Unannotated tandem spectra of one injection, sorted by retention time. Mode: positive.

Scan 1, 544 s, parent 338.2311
strong (>30%): 59.0621
medium (5-30%): 60.0645 60.0827 149.0218 279.1578 303.3071 321.3141
weak (<5%): 88.1122 256.2631

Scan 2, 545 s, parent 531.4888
strong (>30%): 531.4872
medium (5-30%): 123.1187 494.9399
weak (<5%): 81.0716 253.1428 345.2065 345.2307 390.3031 448.2443 458.3959 496.3823 513.5258 514.4042

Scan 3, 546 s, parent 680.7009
strong (>30%): 663.4512 680.6996
medium (5-30%): 59.0627 495.2658 551.3286 607.3913 662.7016
weak (<5%): 280.3222 439.2043 664.4500

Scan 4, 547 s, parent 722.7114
strong (>30%): 722.7121
medium (5-30%): 59.0627 423.3474 449.3604 577.5162 607.5660
weak (<5%): 362.2446 581.5318 646.6418 663.4573 687.6404 704.6888 705.5032 705.7060

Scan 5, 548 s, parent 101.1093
strong (>30%): 59.0627 101.1069
medium (5-30%): 60.0460
weak (<5%): 55.0562 56.9808 60.0829

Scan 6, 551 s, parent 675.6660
strong (>30%): 360.3498 640.6255
medium (5-30%): 642.0876 642.2880 642.6653 658.6367 675.6623
weak (<5%): 638.5887 641.6854 642.4818 642.8809

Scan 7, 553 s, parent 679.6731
strong (>30%): 644.6396
medium (5-30%): 642.6355 643.6390 661.6636
weak (<5%): 362.3580 363.3620

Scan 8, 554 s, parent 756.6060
strong (>30%): 696.5851 756.6072
medium (5-30%): 337.2409
weak (<5%): 397.2932 416.3098

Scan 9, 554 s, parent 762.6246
strong (>30%): 680.6218 762.6161
medium (5-30%): 577.5188 702.6019

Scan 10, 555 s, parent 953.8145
strong (>30%): 279.1586 640.6290 675.6652 953.8020
medium (5-30%): 149.0229 205.0856 360.3511 658.6379

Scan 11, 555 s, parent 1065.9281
strong (>30%): 391.2837 640.6249 675.6682
medium (5-30%): 149.0214 279.1583 924.8071
weak (<5%): 360.3514 408.3069 658.6201 658.6479 1048.9897

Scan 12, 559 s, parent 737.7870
strong (>30%): 702.5774 737.7765
medium (5-30%): 102.1282 179.0016 431.2805 432.2846 579.5329 636.6664 684.5563 720.5921
weak (<5%): 179.9985 702.7048 719.6179 720.6958

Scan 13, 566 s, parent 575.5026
strong (>30%): 575.5038
medium (5-30%): 149.0228 150.0270 197.0805 205.0852 206.0901 279.1580 280.1611
weak (<5%): 97.1011 189.1658 239.2382 297.1924 319.2661 425.2716

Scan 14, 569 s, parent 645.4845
strong (>30%): 645.4839
medium (5-30%): 197.0798
weak (<5%): 177.1697 211.1012 231.2139 237.1157 263.1220 367.2294 449.4209 509.3543 563.3921 627.4599 627.5101 643.4320

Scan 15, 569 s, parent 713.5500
strong (>30%): 713.5480
medium (5-30%): 197.0789 440.3787 496.4480
weak (<5%): 412.3536 439.3765 457.1960 468.4142 495.4495 552.4941 552.5119 580.5477 640.6086 681.6008

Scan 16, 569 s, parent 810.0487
strong (>30%): 537.4836 551.5049 553.5314 625.5143
medium (5-30%): 184.0715 523.4602 523.4839 577.5070 612.6141 625.5414 792.6654 792.7309 793.5132 793.7264

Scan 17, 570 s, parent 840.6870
strong (>30%): 551.5005 840.6792
medium (5-30%): 313.2715 549.4832 566.4872 567.4919 655.5648 823.7348
weak (<5%): 524.4758 525.4787 553.5142 763.4941 805.7141

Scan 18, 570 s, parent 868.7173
strong (>30%): 551.5024 577.5170
medium (5-30%): 833.7521 851.7684
weak (<5%): 579.5210 595.5314

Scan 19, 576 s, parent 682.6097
strong (>30%): 365.3214 383.3299 647.6323 665.6422 682.6137
medium (5-30%): 313.2687 339.2889 369.3512 665.4628 665.5972
weak (<5%): 247.2410 325.2885 567.5628 647.5715

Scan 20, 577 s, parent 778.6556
strong (>30%): 743.6218 778.6613
medium (5-30%): 221.0473 461.2906 473.3288 489.3204 522.5224 593.5660 725.6167 760.7567 761.6285
weak (<5%): 193.0143 387.2899 713.5783

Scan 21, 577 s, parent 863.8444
strong (>30%): 565.4830 574.5092 577.5237 591.4983 846.7292
medium (5-30%): 517.4551 549.4881 551.5057 567.5574 576.5154 578.5309 589.4828 590.5711 846.7690

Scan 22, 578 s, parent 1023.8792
strong (>30%): 1023.8817
medium (5-30%): 184.0719
weak (<5%): 59.0626 741.6310 767.6223 767.6492 769.6585

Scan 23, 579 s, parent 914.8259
strong (>30%): 551.5027 577.5187 615.4968 623.5042 641.5136 879.7453 897.7529
medium (5-30%): 311.2346 313.2738 552.5084 553.5047 599.5060 601.5201 603.5341

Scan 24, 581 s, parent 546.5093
strong (>30%): 546.5106
weak (<5%): 81.0708 123.1170 124.1184 133.0858 165.0896 209.1165 291.2329 403.2291 485.3766 509.9623 510.4632 529.3782

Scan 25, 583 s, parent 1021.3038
strong (>30%): 1021.3071
weak (<5%): 59.0624 679.4960 703.6153 838.7871 865.6736 876.7363 877.7275 959.4177 961.8391 962.8198 991.4172 1003.8774 1004.7048

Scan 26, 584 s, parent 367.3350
strong (>30%): 88.1128 89.1159
medium (5-30%): 367.3372

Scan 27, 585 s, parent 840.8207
strong (>30%): 840.8163
medium (5-30%): 495.4403 549.5234 655.5637 763.5012
weak (<5%): 551.4990 553.5089 567.4443 567.5578 595.4756 623.5027 775.5457 793.5433 823.6924

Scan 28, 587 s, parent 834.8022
strong (>30%): 834.7931
medium (5-30%): 776.7435
weak (<5%): 59.0620 520.5056 530.7339 531.7309 532.7578 537.5208 538.5192 561.5312 610.8721 611.8841 649.5171 747.4911

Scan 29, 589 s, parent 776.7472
strong (>30%): 520.5089 776.7434
medium (5-30%): 184.0730 538.5219 591.5486
weak (<5%): 282.2805 300.2926 385.2726 477.4453 503.4552 577.5109 577.5309 716.4788 759.7507

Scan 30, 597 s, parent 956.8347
strong (>30%): 956.8312
medium (5-30%): 611.5630 623.5148 874.6954 921.7713 921.8124 939.7835
weak (<5%): 311.2314 387.3043 537.5177 603.5343 657.5327 697.5475 871.7394

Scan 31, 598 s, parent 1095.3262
strong (>30%): 1095.3271
weak (<5%): 59.0621 184.0745 844.7404 873.7061 874.6993 877.7429 937.7667 991.4074 1010.9186 1029.8273 1030.8553 1030.8811 1060.8939

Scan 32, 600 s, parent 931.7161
strong (>30%): 773.6558 873.6880
medium (5-30%): 578.5192 660.5196 772.6391 789.6011 849.6956 873.7391 885.7719 896.6390 896.8575 913.8455 913.8757 929.7439

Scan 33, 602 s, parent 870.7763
strong (>30%): 523.4719 597.4875 625.5193 853.7284
medium (5-30%): 285.2427 295.2414 313.2547 524.4768 525.4767 549.4872 571.4693 573.4843 575.5015 599.5044

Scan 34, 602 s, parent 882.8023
strong (>30%): 882.8060
medium (5-30%): 535.5082 537.5174 549.4867 577.5165 583.5298 609.5443 623.5198 637.5775 651.5566 800.6804 847.7758 865.7791
weak (<5%): 611.5628

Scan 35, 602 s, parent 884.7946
strong (>30%): 884.8016
medium (5-30%): 537.5172 611.5346 625.5184 799.6760 849.7815 867.7755
weak (<5%): 313.2546 539.5247 551.4953 584.5357 585.5387 610.5504 639.5692

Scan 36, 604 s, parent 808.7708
strong (>30%): 535.5032 537.5187 549.4882 808.7703
medium (5-30%): 509.4884 563.5342
weak (<5%): 521.4561 534.5053 536.5142 550.4907 579.5265

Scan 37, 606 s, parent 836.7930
strong (>30%): 565.5439 836.7883
medium (5-30%): 537.5128 539.5262 547.4717 549.4882 563.5263 591.5566 593.5723
weak (<5%): 548.4713 564.5381 567.5579 577.5104 819.7681

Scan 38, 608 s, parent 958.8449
strong (>30%): 958.8427
medium (5-30%): 637.5750 659.5601 876.7197 923.8116 941.8194
weak (<5%): 575.5004 585.5208 611.5546 625.5116 625.5363 685.5769 687.5933 901.7204

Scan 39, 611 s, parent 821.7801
strong (>30%): 547.4734 548.4772 549.4880 550.4913 551.5044 552.5074 577.5190 578.5222
medium (5-30%): 521.4547 522.4611 523.4697 524.4742 575.5015 576.5078

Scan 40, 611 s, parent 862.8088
strong (>30%): 862.8026
medium (5-30%): 563.5237 565.5411 567.5586 573.4870 589.5412 591.5550 593.5737 845.7637
weak (<5%): 539.5255 551.5049 575.5047 589.4835 827.7592

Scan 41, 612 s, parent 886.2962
strong (>30%): 581.8339 886.2991
medium (5-30%): 538.4965 539.5096 552.5069 567.5557 597.4902 612.5072 613.5210 613.8928 626.5268 627.5341 851.8002 869.7629

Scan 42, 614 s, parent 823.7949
strong (>30%): 523.4723 524.4756 549.4858 550.4911 577.5175 578.5223
medium (5-30%): 551.5030 552.5144
weak (<5%): 806.7385

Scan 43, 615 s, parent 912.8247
strong (>30%): 567.5556 639.5579 912.8228
medium (5-30%): 311.2364 566.5532 623.5028 877.8112 895.8000
weak (<5%): 293.2255 313.2734 329.3258 624.5061 638.5688

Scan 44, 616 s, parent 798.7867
strong (>30%): 523.4716 524.4749 525.4772 552.5068 553.5092
medium (5-30%): 551.5039
weak (<5%): 725.6997

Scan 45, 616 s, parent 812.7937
strong (>30%): 523.4720 539.5261 567.5574 812.7924
medium (5-30%): 524.4754 538.5234 553.5110 566.5557

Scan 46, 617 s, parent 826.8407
strong (>30%): 525.4775 526.4816 527.4832 537.5185 551.4935 552.4974 553.4999 553.5707 567.5559 579.5269 580.5289 581.5281
medium (5-30%): 550.4902 554.5110

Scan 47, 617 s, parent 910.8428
strong (>30%): 577.5203 611.5611 637.5781 651.5573 875.8083 910.8425
medium (5-30%): 313.2737 387.3107 537.5246 551.5026 563.5396 625.5395 828.7108 893.8208

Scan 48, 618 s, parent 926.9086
strong (>30%): 578.5222 579.5236 626.5203 627.5248 652.5383 653.5410 909.7822
medium (5-30%): 577.5192 580.5272 593.5742 625.5204 637.5757 651.5345 891.8572

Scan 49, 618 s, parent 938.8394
strong (>30%): 593.5730 938.8409
medium (5-30%): 639.5610 649.5181 903.8228 921.8183
weak (<5%): 293.2252 311.2368 592.5698 605.5377 638.5768 665.5989 679.5793

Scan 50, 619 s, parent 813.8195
strong (>30%): 524.4758 539.5231 540.5280 567.5580 568.5613
weak (<5%): 184.0723 525.4778 538.5187

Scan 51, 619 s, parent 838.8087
strong (>30%): 539.5250 549.4867 565.5406 567.5558 593.5724 838.8065
medium (5-30%): 538.5226 550.4909 551.5035 564.5372 566.5524 579.5244
weak (<5%): 821.7809

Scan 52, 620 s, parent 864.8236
strong (>30%): 565.5403 567.5563 575.5028 591.5570 593.5715 864.8200
medium (5-30%): 564.5380 576.5072 577.5177 847.7965
weak (<5%): 590.5529 592.5694 605.5424 862.0574

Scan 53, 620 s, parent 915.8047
strong (>30%): 567.5577 568.5605 593.5728 594.5754 626.5229 641.5723 642.5766 898.8173
medium (5-30%): 313.2529 314.2573 329.3265 615.5557 616.5593 627.5269

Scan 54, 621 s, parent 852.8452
strong (>30%): 551.4947 552.4980 553.5024 577.5105 578.5146 579.5228 580.5274 581.5309
medium (5-30%): 550.4902 554.5114 563.5210 576.5089 593.5732 606.5489

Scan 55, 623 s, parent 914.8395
strong (>30%): 610.8723 611.8790 612.8846 914.8366
medium (5-30%): 567.5555 593.5712 609.8651 613.8912 615.5552 625.5183 641.5712 897.8090
weak (<5%): 287.2361 313.2535

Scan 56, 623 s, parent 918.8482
strong (>30%): 613.8898 614.8933 918.8453
medium (5-30%): 88.1129 612.8851 615.8990

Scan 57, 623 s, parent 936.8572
strong (>30%): 591.5336 854.7233
medium (5-30%): 311.2370 577.5187 603.5298 623.5033 637.5229 637.5759 649.5197 663.5444 901.8224 919.7714
weak (<5%): 563.5346 677.5695

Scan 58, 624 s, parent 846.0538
strong (>30%): 546.5195 547.4680 547.5320 563.5045 572.5293 573.4894 575.5059 577.5220 589.5352 589.5656 603.5244 661.6246 827.7336 828.7723

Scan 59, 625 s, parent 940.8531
strong (>30%): 940.8486
medium (5-30%): 567.5548 593.5724 641.5680 651.5339 923.8236
weak (<5%): 313.2539 339.2734 592.5483 595.5888 640.5421 652.5388 667.5875 880.7474

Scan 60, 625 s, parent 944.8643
strong (>30%): 944.8593
medium (5-30%): 88.1129

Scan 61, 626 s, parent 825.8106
strong (>30%): 552.5094 825.7997
medium (5-30%): 551.5027
weak (<5%): 752.7275

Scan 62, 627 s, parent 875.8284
strong (>30%): 551.5049 552.5082 575.5045 576.5080 577.5198 578.5223 601.5203 602.5231 604.5388 858.7664
medium (5-30%): 289.2532 313.2749 603.5351 840.7535

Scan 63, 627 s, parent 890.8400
strong (>30%): 890.8281
medium (5-30%): 567.5566 590.5213 591.5419 593.5715 601.5188 605.5359 617.5700 873.8055
weak (<5%): 589.5159 602.5207 603.5300 604.5352 855.7959

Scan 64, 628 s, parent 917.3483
strong (>30%): 612.8855 613.8914 917.3472
medium (5-30%): 567.5571 568.5595 611.8787 627.5349 628.5396 643.5873 644.5922 900.8347
weak (<5%): 315.2670 316.2719 614.8950

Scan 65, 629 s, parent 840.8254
strong (>30%): 551.5022 567.5560 840.8235
medium (5-30%): 552.5073 566.5541
weak (<5%): 239.2370

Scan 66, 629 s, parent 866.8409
strong (>30%): 567.5549 577.5167 593.5708 866.8373
medium (5-30%): 566.5533 578.5229 592.5690 849.8145
weak (<5%): 265.2518 864.0712

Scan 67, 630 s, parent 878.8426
strong (>30%): 577.5187 578.5214 579.5243 604.5377 605.5408
medium (5-30%): 603.5334 861.7834

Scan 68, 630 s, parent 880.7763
strong (>30%): 579.5238 580.5270 581.5322 581.6011 591.5575 592.5629 606.5385 607.5406 623.4989
medium (5-30%): 577.5201 578.5184 593.5695 604.5330 605.5385

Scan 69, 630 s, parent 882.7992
strong (>30%): 583.6101 593.5727
medium (5-30%): 582.6052 594.5781

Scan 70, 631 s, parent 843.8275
strong (>30%): 554.5140 569.5624 843.8327
medium (5-30%): 567.5612 568.5589 570.5645
weak (<5%): 240.2348 552.5088 553.5131 555.5142

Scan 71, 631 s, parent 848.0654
strong (>30%): 549.4844 549.5024 551.5159 575.5067 577.5179
medium (5-30%): 565.5592 566.5515 566.5735 603.5335 760.5914 761.5615 761.6127
weak (<5%): 549.4494 603.5029

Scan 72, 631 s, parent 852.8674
strong (>30%): 551.5032 552.5060 553.5083 577.5184 578.5216 579.5240
medium (5-30%): 835.7679
weak (<5%): 239.2369 580.5273 850.0683

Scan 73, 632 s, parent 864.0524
strong (>30%): 564.5449 565.5508 577.5183 590.5621 591.5651
medium (5-30%): 563.5384 578.5215 579.5246 589.5667
weak (<5%): 551.5049 552.5068 553.5056 562.5290

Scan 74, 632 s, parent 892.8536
strong (>30%): 593.5717 603.5337 892.8519
medium (5-30%): 592.5704 604.5406 875.8302
weak (<5%): 265.2529

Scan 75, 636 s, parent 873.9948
strong (>30%): 575.5023 615.5568 616.5616
medium (5-30%): 551.5062 552.5020 575.5427 576.5449 577.5219 600.5136 601.5135 603.5178 603.5410 786.6199 856.7781

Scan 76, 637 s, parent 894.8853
strong (>30%): 593.5731 594.5772 595.5793 605.5418
medium (5-30%): 88.1130 575.5030 604.5405 621.5954 877.8361
weak (<5%): 597.5962 603.5350 606.5421

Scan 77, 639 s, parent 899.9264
strong (>30%): 552.5729 553.5749 611.5370 882.8287
medium (5-30%): 313.2558 554.5883 579.5347 625.5167 626.5269 626.5936 627.5424 640.5689 641.5683 642.5810

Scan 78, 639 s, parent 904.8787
strong (>30%): 603.5344 604.5382 605.5407
medium (5-30%): 580.5383 602.5223 630.5551 631.5584 887.7989
weak (<5%): 579.5286 581.5425 606.5527 607.5579

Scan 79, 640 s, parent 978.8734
strong (>30%): 605.5497 677.5511 679.5638 961.8210
medium (5-30%): 321.2575 339.2714 341.3017 631.5620 633.5800 657.5806 896.7772
weak (<5%): 241.1938 603.5336 655.5668

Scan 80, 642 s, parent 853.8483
strong (>30%): 551.5021 552.5058 579.5328 580.5366
weak (<5%): 553.5102 578.5225 780.7591

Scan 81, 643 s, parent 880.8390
strong (>30%): 578.5214 579.5261 580.5369 581.5440 606.5530 607.5591
medium (5-30%): 552.5050 553.5084 577.5181 605.5495 863.8036
weak (<5%): 551.5005 591.5323 593.5718

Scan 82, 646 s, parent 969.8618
strong (>30%): 969.8676
medium (5-30%): 884.7756
weak (<5%): 603.5269 653.5690 668.6110 669.5837 670.5947 681.5933 884.8413 909.7942 911.7925 952.8210 952.8538 966.7470

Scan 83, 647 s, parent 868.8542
strong (>30%): 567.5576 579.5352 595.5889 868.8549
medium (5-30%): 551.5035 580.5393
weak (<5%): 566.5546 594.5829

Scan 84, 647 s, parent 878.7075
strong (>30%): 577.5179 579.5330 605.5489
medium (5-30%): 265.2530 551.5044 861.7933 876.0117
weak (<5%): 239.2371 578.5282 579.0948

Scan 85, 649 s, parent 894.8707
strong (>30%): 593.5721 595.5868 605.5496 894.8654
medium (5-30%): 577.5214 606.5544 621.6005
weak (<5%): 567.5549 578.5179 592.5638 594.5743 877.8458

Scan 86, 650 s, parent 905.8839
strong (>30%): 603.5339 604.5374 605.5485 606.5516
medium (5-30%): 577.5198 578.5237 607.5619 631.5662 632.5699 888.8116
weak (<5%): 265.2525 902.9473

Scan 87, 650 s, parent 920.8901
strong (>30%): 593.5723 603.5341 621.6019 631.5618
medium (5-30%): 59.0627 604.5394 619.5903 620.5914 647.6174
weak (<5%): 592.5770 595.5840 622.6143 632.5737 903.8575

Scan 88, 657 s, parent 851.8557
strong (>30%): 551.5071 552.5118 563.5410 577.5208 578.5270
medium (5-30%): 552.5686 553.5813 592.5670 834.8260
weak (<5%): 564.5423 566.5532 579.5355 579.5899

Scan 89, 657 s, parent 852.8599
strong (>30%): 553.5775 563.5402 579.5912
medium (5-30%): 551.5049 552.5082 564.5446 567.5580 577.5204 578.5249 593.5748 835.8367
weak (<5%): 552.5699

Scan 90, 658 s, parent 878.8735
strong (>30%): 579.5894 589.5554
medium (5-30%): 577.5195 578.5226 593.5728 603.5336 604.5378 605.5480 861.8478
weak (<5%): 578.5883 590.5587

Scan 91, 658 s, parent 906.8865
strong (>30%): 577.5190 605.5495 607.5648 633.5808
medium (5-30%): 551.5035 579.5343 606.5543 889.8185
weak (<5%): 608.5708 634.5886

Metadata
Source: Mus musculus
Study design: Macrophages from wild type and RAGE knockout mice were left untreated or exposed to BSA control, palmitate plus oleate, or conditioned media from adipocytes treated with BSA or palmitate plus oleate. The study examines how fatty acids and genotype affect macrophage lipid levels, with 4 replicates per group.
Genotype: wild type
Material: macrophages
Treatment: palmitate + oleate
Method: QTOF positive mode
Study: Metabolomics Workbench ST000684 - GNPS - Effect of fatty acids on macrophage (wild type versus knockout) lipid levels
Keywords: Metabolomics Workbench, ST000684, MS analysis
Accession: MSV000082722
